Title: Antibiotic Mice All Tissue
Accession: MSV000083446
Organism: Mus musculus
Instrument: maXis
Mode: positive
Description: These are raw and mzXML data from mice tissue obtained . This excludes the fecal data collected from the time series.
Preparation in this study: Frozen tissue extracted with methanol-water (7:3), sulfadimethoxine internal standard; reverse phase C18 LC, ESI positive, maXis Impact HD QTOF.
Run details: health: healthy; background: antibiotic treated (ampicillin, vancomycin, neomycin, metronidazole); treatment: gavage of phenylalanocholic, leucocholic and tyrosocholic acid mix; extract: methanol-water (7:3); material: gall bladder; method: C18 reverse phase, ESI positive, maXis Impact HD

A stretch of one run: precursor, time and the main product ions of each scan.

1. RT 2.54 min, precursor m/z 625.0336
peak_mz   rel_int
393.9683  43
455.9870  33
475.9915  30
477.9871  63
540.0051  162
541.0066  38
558.0180  47
622.0286  1000
623.0329  266

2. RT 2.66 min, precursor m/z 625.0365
peak_mz   rel_int
393.9701  83
455.9827  39
475.9934  52
477.9914  80
540.0054  190
541.0135  40
558.0171  61
622.0294  1000
623.0336  281

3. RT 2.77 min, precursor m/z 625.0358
peak_mz   rel_int
393.9717  56
415.9726  31
455.9855  39
475.9880  35
477.9935  64
540.0060  146
558.0165  45
622.0285  1000
623.0319  269

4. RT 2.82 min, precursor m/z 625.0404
peak_mz   rel_int
393.9705  47
475.9922  45
477.9912  68
540.0068  169
558.0160  54
622.0281  1000
623.0312  257

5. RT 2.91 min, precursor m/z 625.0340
peak_mz   rel_int
475.9967  32
477.9886  47
540.0086  138
541.0125  48
558.0203  43
622.0299  1000
623.0354  265

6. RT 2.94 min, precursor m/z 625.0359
peak_mz   rel_int
393.9720  39
415.9754  34
475.9945  31
477.9902  68
540.0062  160
541.0095  39
558.0137  54
622.0298  1000
623.0337  250

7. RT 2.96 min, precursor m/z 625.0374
peak_mz   rel_int
393.9695  37
455.9854  36
477.9893  58
540.0079  152
541.0117  36
558.0120  42
622.0287  1000
623.0337  247

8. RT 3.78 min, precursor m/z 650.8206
peak_mz   rel_int
140.0692  116
170.0455  93
185.0875  92
187.1064  169
203.0692  84
203.1012  1000
204.1056  135
231.0979  679
232.0974  73
328.1190  90
346.1246  905
347.1312  175
417.1965  164
445.2027  84

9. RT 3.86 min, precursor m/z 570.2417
peak_mz   rel_int
120.0836  45
136.0707  37
147.9995  125
198.0733  47
199.1306  37
276.1547  36
393.2470  63
429.2663  49
518.2573  41
534.2090  53
552.2368  62
553.2322  66
554.2654  40
570.2424  1000

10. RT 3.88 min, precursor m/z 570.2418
peak_mz   rel_int
86.0958   61
110.0711  118
124.0733  84
129.1057  66
148.0010  87
157.0623  62
209.1271  91
223.1004  63
231.1076  68
344.1382  81
482.2368  58
493.3034  56
552.2277  97
570.2386  1000

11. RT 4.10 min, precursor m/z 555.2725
peak_mz   rel_int
147.1195  77
148.0076  237
319.2492  99
337.2484  71
411.2488  136
430.2631  86
463.2498  78
500.2084  107
501.2072  84
518.2227  378
524.2256  80
536.2328  1000
537.2359  441
538.2465  89

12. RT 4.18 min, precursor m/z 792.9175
peak_mz   rel_int
126.0176  111
337.2467  70
355.2663  61
462.2682  312
463.2764  83
464.2670  47
480.2039  58
480.2773  1000
481.2008  43
481.2782  355
482.2736  137
498.2824  142
499.2944  121
554.2604  51
